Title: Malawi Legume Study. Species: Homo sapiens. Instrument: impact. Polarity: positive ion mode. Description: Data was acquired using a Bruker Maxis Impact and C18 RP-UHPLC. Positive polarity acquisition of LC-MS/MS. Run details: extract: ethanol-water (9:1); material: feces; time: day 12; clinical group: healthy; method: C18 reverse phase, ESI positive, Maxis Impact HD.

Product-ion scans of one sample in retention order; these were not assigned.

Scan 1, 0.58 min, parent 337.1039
# 70-100%
337.1080
# 10-30%
155.0854	277.0269	312.0082
# 0-10%
107.0207	112.0520	114.0555	140.0818	147.1129	157.0226	164.9837	170.9691	174.1142	207.9977	233.0298	294.9400	327.6618	335.1498

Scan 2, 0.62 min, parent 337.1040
# 70-100%
337.1021
# 0-10%
110.9750	125.0480	127.0872	141.9724	173.0922	176.0862	187.1175	192.0864	219.9784	230.0426	241.0421	261.1713	286.0412	305.2181	319.0982	331.1584	335.1333

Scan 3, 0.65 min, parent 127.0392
# 70-100%
127.0386
# 10-30%
84.9602
# 0-10%
84.0463	102.9680	105.0362	116.9684	120.9798

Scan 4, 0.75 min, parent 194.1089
# 70-100%
120.0418	135.0410
# 30-70%
167.9764
# 10-30%
83.0874	113.0337	113.0818	121.0281	121.1234	121.1505	126.0286	131.0271	141.9693	142.9777	147.9863	175.0989	178.9823	182.1184

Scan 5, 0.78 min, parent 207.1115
# 70-100%
207.1080
# 10-30%
84.9589	145.0241	185.0633
# 0-10%
88.9529	90.0544	106.0339	123.9765	125.0001	125.9813	143.9870	153.0903	155.9733	160.0815	164.0176	181.0463	197.0212	201.0053

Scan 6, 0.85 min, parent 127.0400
# 70-100%
127.0384
# 30-70%
84.9604
# 10-30%
102.9691
# 0-10%
83.0508	85.9631

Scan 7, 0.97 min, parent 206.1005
# 70-100%
188.0703
# 10-30%
146.0601
# 0-10%
118.0638	132.0810	143.0723	144.0803	147.0607	159.0905	170.0636	189.0726

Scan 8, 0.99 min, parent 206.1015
# 70-100%
188.0702
# 30-70%
146.0600
# 10-30%
144.0795
# 0-10%
115.0549	118.0641	132.0770	143.0705	144.0448	147.0638	159.0901	170.0585	189.0716

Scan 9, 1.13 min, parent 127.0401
# 70-100%
127.0389
# 30-70%
84.9589
# 10-30%
102.9713
# 0-10%
81.0313	85.9665	112.9636	120.9825	125.0200

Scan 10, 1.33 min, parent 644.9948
# 70-100%
343.9254	382.0289	644.9972
# 30-70%
169.0930	199.9764	204.0842	281.0375	331.1492	337.0780	360.0448	462.9810	488.7200	507.8558	525.0262	527.3948	544.4138	545.8820	577.0923

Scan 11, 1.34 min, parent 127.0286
# 70-100%
84.9599
# 10-30%
102.0260	102.9511	102.9690	110.0624	120.9771

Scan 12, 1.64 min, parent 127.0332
# 70-100%
127.0371
# 30-70%
84.9597
# 10-30%
102.9702
# 0-10%
109.0272	109.9908	110.9781

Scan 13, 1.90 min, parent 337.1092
# 70-100%
147.0697	189.0054
# 30-70%
120.0817	123.1136	130.0652	131.0618	176.1981	190.0476	200.9135	208.0541	219.0802	225.0289	231.9767	250.9413	255.0207	294.0561	295.1978	302.9996

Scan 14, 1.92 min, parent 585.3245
# 70-100%
314.1709
# 30-70%
217.1203
# 10-30%
171.1147	172.0187	195.1142	315.1704	385.2102	394.8342	415.2164	435.1045	495.6642
# 0-10%
174.0310	186.0775	199.1078	301.0444	465.7107	485.7437	495.9595

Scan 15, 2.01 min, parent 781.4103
# 70-100%
781.4065
# 30-70%
187.1086	355.1970
# 10-30%
181.0949	199.1078	553.2948
# 0-10%
169.0928	200.1143	227.1026	229.1190	310.1449	337.1099	355.1610	356.1996	367.1985	478.2279	554.2963	595.3111

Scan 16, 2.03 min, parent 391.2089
# 70-100%
187.1075
# 10-30%
171.1122	173.1839	181.0931	199.1059	201.1210	367.1945
# 0-10%
102.0562	125.0645	188.1067	200.1064	202.1269	229.1190	298.1551	326.1760	350.1964	368.2039	381.1806

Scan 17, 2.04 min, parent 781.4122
# 70-100%
781.4020
# 30-70%
187.1071
# 10-30%
171.1164	199.1110	278.1562	355.1937	367.1922	595.3234
# 0-10%
138.0544	144.0649	145.0400	229.1144	259.1529	270.1530	553.2842	644.0103	706.3974	727.2638

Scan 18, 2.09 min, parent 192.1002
# 70-100%
192.1003
# 10-30%
146.0601	150.0906
# 0-10%
123.0799	128.1127	135.0431	144.9616	149.0882	167.9672	175.0805

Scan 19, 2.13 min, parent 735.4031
# 70-100%
371.1904
# 30-70%
372.2010	735.4035
# 10-30%
141.0986	186.0732	266.1442	274.1357	337.2224
# 0-10%
294.1805	365.2170	389.0957	464.6647	512.7310	550.4383	572.8323	620.9263	664.3749	683.7667

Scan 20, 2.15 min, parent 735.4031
# 70-100%
735.4053
# 30-70%
371.1911
# 10-30%
266.1508	365.2164	372.1953
# 0-10%
127.0594	141.0984	169.1022	187.0876	197.1241	274.1367	337.2211	366.2185	373.1974	485.6737	554.5369	613.1860	665.3748

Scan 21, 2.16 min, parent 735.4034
# 70-100%
735.4037
# 30-70%
371.1923
# 10-30%
169.0965	266.1484	274.1411	372.1944
# 0-10%
126.0564	141.0989	144.0718	169.1337	197.1270	267.1516	337.2221	365.2137	366.2271	462.2785	507.0566	664.3696

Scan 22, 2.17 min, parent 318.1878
# 70-100%
318.1908
# 10-30%
157.0631	220.0358	241.0900	283.0758
# 0-10%
97.1033	126.0446	127.0374	129.0647	150.0627	157.0838	158.9488	223.0273	231.0371	241.0349	249.0574	270.0771	273.9088

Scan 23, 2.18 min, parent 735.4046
# 70-100%
735.4025
# 30-70%
371.1935
# 0-10%
75.0431	141.1022	169.0988	195.1126	199.1061	238.1514	266.1530	274.1405	294.1779	337.2216	338.2203	365.2192	366.2269	372.1976	463.2679	521.3966

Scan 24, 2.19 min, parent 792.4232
# 70-100%
792.4178
# 30-70%
371.1908
# 10-30%
167.1163	274.1436	294.1812	372.1985	698.3560
# 0-10%
186.0713	195.1132	197.1249	199.1047	204.0880	323.1735	373.1898	508.8605	664.3304	665.3576	751.8636

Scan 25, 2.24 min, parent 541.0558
# 70-100%
271.0310
# 30-70%
156.0125
# 10-30%
272.0330
# 0-10%
108.0437	109.0489	116.0253	157.0110	273.0332	273.8896	274.0254	310.9608	414.1545	468.9349

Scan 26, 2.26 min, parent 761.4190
# 70-100%
761.4179
# 10-30%
127.0878	144.0714	217.0282	217.1227	294.1808	314.1718	315.1752	349.1850	407.6910	499.9440	517.3430	607.3469
# 0-10%
229.0935	407.0929	534.4564	545.3185	636.2535

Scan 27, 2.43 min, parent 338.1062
# 70-100%
247.9065	266.1463	338.1050
# 30-70%
98.9764	129.1345	134.0919	160.9936	165.0335	187.1065	193.0692	212.0178	217.1169	229.0468	229.1458	256.1131	288.0655	295.0486	301.9058

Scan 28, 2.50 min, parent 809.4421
# 70-100%
809.4434
# 30-70%
215.1378
# 10-30%
181.0952	199.1060	216.1426	383.2276	581.3293
# 0-10%
201.1309	214.8244	229.1047	278.1465	286.1868	323.2188	368.2026	499.7701	595.2987	645.0135	649.1789

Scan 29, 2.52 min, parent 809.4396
# 70-100%
809.4396
# 30-70%
215.1382	367.1978
# 10-30%
169.0955	181.0939	200.1049	201.1256	216.1451	278.1523	383.2411	581.3313	595.3225
# 0-10%
126.0532	171.1096	204.0967	286.1737	383.1951	578.7733

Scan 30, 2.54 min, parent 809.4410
# 70-100%
809.4453
# 30-70%
215.1375
# 10-30%
139.0597	141.1024	171.1090	204.0835	229.1197	367.1917	371.1843	465.2505	572.0255	581.3333	597.7280	641.3616	643.0751	659.2020	711.4105
# 0-10%
453.3841

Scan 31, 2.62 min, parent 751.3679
# 70-100%
366.1400
# 30-70%
204.0867
# 10-30%
138.0375	138.0545	168.0661	186.0755	239.1195	294.1811	326.3790	367.1579	438.6903	555.6802	572.2121	580.3397	589.3195	606.4963	647.4391	670.3450

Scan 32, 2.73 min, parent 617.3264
# 70-100%
287.9457	331.9527	475.9953	540.0079
# 30-70%
185.9466	245.9360	246.9247	247.9348	269.9347	274.9327	289.9368	290.9311	351.9603	393.9717	415.9679	477.9857	558.0138	617.3294

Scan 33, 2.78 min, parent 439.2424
# 70-100%
147.0441	204.1019
# 30-70%
292.1997	439.2415
# 10-30%
274.1907	275.1785	293.2070
# 0-10%
85.1096	119.0510	148.0467	167.1000	203.1177	204.0680	205.0986	221.1238	241.1109	390.0253	393.0017

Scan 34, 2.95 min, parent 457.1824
# 70-100%
332.0988
# 10-30%
164.0740	229.0823	333.0969	457.1878
# 0-10%
146.0649	149.0459	228.0808	263.8938	267.1284	271.0889	272.0659	287.0907	289.1030	299.1601	324.0455	332.0637	455.2043

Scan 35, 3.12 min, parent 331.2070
# 70-100%
331.2112
# 10-30%
149.0582	167.0681	289.1709
# 0-10%
165.0849	197.9749	218.0745	220.1004	246.1022	263.0630	266.9566	270.0557	277.0679	283.9242	291.1391	301.0788	307.0743	311.1170

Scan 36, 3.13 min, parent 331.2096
# 70-100%
331.2104
# 10-30%
329.1927
# 0-10%
105.0329	128.8456	194.1960	201.0183	215.1252	216.0350	229.2193	233.9918	241.0793	261.0253	262.9532	279.0623	282.1958	287.0044	288.1269	308.8962

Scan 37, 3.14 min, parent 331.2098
# 70-100%
331.2079
# 10-30%
329.1909
# 0-10%
121.1014	131.0009	132.0057	136.9330	149.0645	153.0726	185.1225	197.0119	225.1110	255.1440	287.1307	301.1199	307.9692	315.1525	320.9752	321.1181

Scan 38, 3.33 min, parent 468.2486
# 70-100%
344.1747
# 30-70%
468.2481
# 10-30%
124.0455	193.0196	225.1405	251.0072	271.1415	285.1588	333.6783	334.3737	343.1632	345.1742	346.1093	346.1818	377.4011	388.1242	466.2294
# 0-10%
211.1242

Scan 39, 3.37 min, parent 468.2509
# 70-100%
344.1707	468.2502
# 10-30%
211.1226	271.1485	285.1521	286.1667	343.1663	345.1741	466.2271
# 0-10%
86.1004	190.1320	225.1397	283.1360	324.7868	341.0847	347.2786	390.9343	398.0602

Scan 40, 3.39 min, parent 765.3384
# 70-100%
519.1980
# 30-70%
520.2037	765.3350
# 10-30%
343.1711	501.1828
# 0-10%
279.1104	312.9123	344.1683	372.2017	382.2000	426.0182	474.2029	519.1149	585.6750	612.8788	642.2687	747.0814	761.2773

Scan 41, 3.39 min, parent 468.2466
# 70-100%
344.1730
# 30-70%
285.1614	343.1661	345.1740	468.2468
# 10-30%
181.1022	195.0924	211.1281	225.1383	229.0423	270.1373	271.1409	330.8954	333.0579	344.1045	407.7129	465.5003	466.2460

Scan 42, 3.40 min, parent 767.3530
# 70-100%
519.1991
# 30-70%
765.3350	767.3548
# 10-30%
343.1679	520.2011	643.2734
# 0-10%
164.0750	343.8951	385.1708	388.1811	413.1665	427.2215	474.2002	501.1841	502.1817	519.2628	520.1495	521.1967

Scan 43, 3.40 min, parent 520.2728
# 70-100%
520.2769
# 10-30%
201.1106	412.8741	415.0695	416.3195	434.9731
# 0-10%
86.0956	109.1191	201.0126	228.0718	243.1761	246.1189	256.9813	378.0332	427.7549	439.9283	477.0327	483.0199

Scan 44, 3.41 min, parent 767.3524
# 70-100%
519.1978	767.3506
# 30-70%
765.3441
# 10-30%
343.1678	520.2027
# 0-10%
162.0504	300.9884	344.1730	383.3842	385.1749	501.1829	502.1689	519.0926	622.0312	642.2631	643.2579	764.3295	765.2419

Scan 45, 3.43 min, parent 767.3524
# 70-100%
519.1954
# 30-70%
520.1981	765.3363	767.3488
# 10-30%
343.1657	642.2676	643.2670
# 0-10%
164.0692	225.1394	338.3717	344.1702	385.1780	386.1807	431.9594	521.2027	543.5507	613.5298	759.9486

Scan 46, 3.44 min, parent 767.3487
# 70-100%
519.1989	767.3495
# 30-70%
520.2015	765.3350
# 10-30%
343.1599	521.2020	643.2705
# 0-10%
212.1354	215.1468	344.1669	385.1816	518.1896	519.1272	522.2062	641.2550	642.2648	737.7551	764.3220

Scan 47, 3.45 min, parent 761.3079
# 70-100%
519.1946
# 10-30%
343.1646	520.1964	637.2186	640.2484	761.3187
# 0-10%
283.1411	331.1780	346.1974	447.0398	459.1696	510.7529	521.1998	564.8002	592.8539	721.1861	750.3356	759.2620

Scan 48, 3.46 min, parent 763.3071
# 70-100%
519.1961
# 30-70%
343.1682
# 10-30%
164.0664	323.2368	344.1698	372.8903	386.1820	466.2294	499.1595	501.1878	520.2017	521.1925	543.3034	569.9639	591.9738	618.2348	640.2582	761.2972

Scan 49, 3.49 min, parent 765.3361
# 70-100%
519.1988
# 30-70%
765.3383
# 10-30%
343.1637	501.1967	520.2059	763.3010
# 0-10%
160.1189	162.0835	163.0388	297.1654	306.0882	361.1966	438.7156	475.1118	579.2766	643.2145	644.2615	732.2448

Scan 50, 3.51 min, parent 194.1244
# 70-100%
135.0451
# 30-70%
172.0609
# 10-30%
129.0119	136.9286	137.0526	137.0871	140.9979	142.9684	164.0193	174.0636

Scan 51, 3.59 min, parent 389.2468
# 70-100%
389.2491
# 10-30%
247.9579	255.1214	266.1405	387.2352
# 0-10%
119.0662	126.0428	171.0252	187.1274	195.1247	202.2446	219.0183	257.9455	258.9843	296.9453	361.0423	363.1521	366.9758

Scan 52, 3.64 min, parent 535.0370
# 70-100%
535.0352
# 30-70%
302.9839	348.9718
# 10-30%
188.0692	293.9565	319.9771
# 0-10%
140.0753	142.0668	246.1626	276.9939	278.9890	337.1028	349.9814	427.2175	438.7874	441.0103	453.1147	453.1976

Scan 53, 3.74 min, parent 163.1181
# 70-100%
86.0014	137.0540	151.0679
# 30-70%
75.0264	111.9795	123.0301	134.9802	138.0571	139.0084	140.0135	140.0587	143.0407	149.0647	153.8979	156.9817	160.0400	160.0780	163.1155

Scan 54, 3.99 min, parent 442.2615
# 70-100%
442.2617
# 10-30%
113.0463
# 0-10%
135.0990	147.1191	157.1003	165.0860	202.0482	235.1001	241.1194	273.0755	349.0150	376.0357	381.9861	389.1214	397.0759	397.8853	413.6527	435.1598

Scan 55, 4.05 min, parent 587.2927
# 70-100%
343.1603	587.2875
# 30-70%
462.2017	464.2222	585.2709
# 10-30%
331.1597	344.1726	346.2097	348.2033	368.1107	390.1798	404.1930	419.2093	421.2499	426.9886	465.2201	466.2382
# 0-10%
466.1565

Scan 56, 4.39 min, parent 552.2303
# 70-100%
413.2383	529.2160
# 30-70%
511.2043	530.2228
# 10-30%
395.2236	414.2361	431.2545	449.2672	493.2002
# 0-10%
251.1095	301.1345	397.2711	432.2393	494.2065	512.2075	513.2052	531.2128	552.2267

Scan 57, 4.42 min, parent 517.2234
# 70-100%
142.9382	517.2173
# 10-30%
110.1056	121.0843	123.0849	160.9503	162.9555	231.0128	283.0356	292.2430	313.1601	429.5182	435.1674	447.4757	476.7831	497.2415	503.1967	511.1127

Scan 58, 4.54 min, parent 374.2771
# 70-100%
355.2633
# 10-30%
239.1799	356.2675
# 0-10%
133.1011	143.0851	145.1009	147.1159	159.1160	185.1320	199.1488	213.1635	227.1789	245.1527	254.2017	273.1887	337.2512	357.2692	374.2760

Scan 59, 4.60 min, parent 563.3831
# 70-100%
563.3803
# 0-10%
156.0678	189.8121	201.1614	208.0284	299.1123	317.1154	337.1202	369.3513	373.0620	374.0936	408.2334	410.0182	494.4465	502.4357	560.9377	561.2470	561.8766

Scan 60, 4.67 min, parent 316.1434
# 70-100%
180.1011
# 30-70%
149.0581	258.0702
# 10-30%
107.0846	178.0535	238.1376	240.0560	303.1732
# 0-10%
79.0572	121.1023	136.9292	212.9227	225.1707	247.0859	249.0948	255.1649	268.2965	303.1368

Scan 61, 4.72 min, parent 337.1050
# 70-100%
337.1039
# 10-30%
180.1038	240.0591	303.1788
# 0-10%
85.0667	120.0797	149.1331	167.9435	188.9515	195.1014	222.0440	227.0428	232.9805	243.1461	243.9649	316.1422	335.1654	335.1953

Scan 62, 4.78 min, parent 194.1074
# 70-100%
135.0444
# 30-70%
142.9807
# 10-30%
91.9640	110.0603	128.0197	151.9758	176.9904	177.0163	188.0162	188.9569	192.0164

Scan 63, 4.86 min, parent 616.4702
# 70-100%
413.2373
# 30-70%
117.0908	154.9291	243.9386	245.9394	255.2045	266.1127	384.3370	424.0869	511.2042	513.2188	539.9908	558.0079	616.4644
# 10-30%
159.1431	254.9265	420.8535	493.2004

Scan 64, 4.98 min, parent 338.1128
# 70-100%
90.9772	338.1109
# 30-70%
124.0740	146.1009	164.9863	166.0834	177.0173	232.9278	238.9380	274.1682	284.1595	288.0870	303.9790	314.1249	314.2004	320.1749	327.0753	331.2307

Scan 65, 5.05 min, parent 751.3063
# 70-100%
437.1930
# 10-30%
219.0290	438.1938
# 0-10%
351.8675	351.8921	370.9189	399.0457	413.2472	413.2722	437.1356	440.2174	461.1783	518.0806	561.8058	633.8674	643.4560	644.7004	736.0183

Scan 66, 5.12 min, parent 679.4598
# 70-100%
679.4608
# 0-10%
129.8581	162.1176	217.0315	287.1364	297.1766	332.8459	356.1712	398.4047	468.7431	499.7931	518.9607	524.7100	570.1265	570.9653	571.0077	571.4796	578.0304

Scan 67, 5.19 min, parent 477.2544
# 70-100%
449.2629
# 30-70%
431.2564	450.2584
# 10-30%
395.2220	413.2438	414.2393	431.3065	432.2588	451.2723	467.2603
# 0-10%
193.9614	249.0749	308.3000	339.2993	359.2204	394.7654	424.9925	436.3021

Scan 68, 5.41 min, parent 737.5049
# 70-100%
737.5051
# 0-10%
81.0695	196.0865	249.1881	264.0283	286.1399	293.1348	299.1417	341.9706	421.1963	488.1373	577.0512	612.7002	617.9855	663.6606	732.2832	735.1008	735.3976

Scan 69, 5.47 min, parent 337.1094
# 70-100%
337.1069
# 10-30%
260.8958
# 0-10%
95.0844	152.9903	184.0675	192.0184	202.0689	230.0731	230.8334	240.8242	246.9214	273.6986	274.7080	284.1159	291.1261	312.7073	335.3039

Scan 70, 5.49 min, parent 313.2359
# 70-100%
313.2332
# 30-70%
149.0606
# 10-30%
245.0182	250.9376	273.0766
# 0-10%
82.9432	95.0820	147.0399	149.1355	151.1317	163.1601	175.9854	214.9118	247.2396	253.0839	271.8979	274.9011	293.0706

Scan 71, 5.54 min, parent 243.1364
# 70-100%
243.1363
# 0-10%
80.9505	98.9887	101.0608	129.0242	140.9931	143.0003	153.0922	160.9887	177.9789	179.0025	198.9961	219.0366	220.9046	226.9239	228.0441	229.0749	231.1346

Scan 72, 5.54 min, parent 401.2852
# 70-100%
401.2900
# 10-30%
187.1490	284.2233	348.2961	366.2997	384.2692	384.3140	385.3176	389.9628
# 0-10%
87.0564	137.0266	188.0611	215.0317	234.9917	251.0093	299.1360	332.9179	363.2895

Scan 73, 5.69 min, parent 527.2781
# 70-100%
142.9385
# 30-70%
341.3074
# 10-30%
106.0483	142.0228	525.2667
# 0-10%
113.9624	160.9500	161.0057	232.2633	246.9872	252.9694	271.1107	286.9171	306.8948	339.2901	342.3039	421.2743	423.0530

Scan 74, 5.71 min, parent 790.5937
# 70-100%
790.5969
# 30-70%
145.0248	150.0621	164.9162	184.0722	279.1492	314.8919	379.0933	403.0778	568.0142	586.0642	608.2017	617.9720	626.1959	675.0450	722.9727	731.2680	750.5773
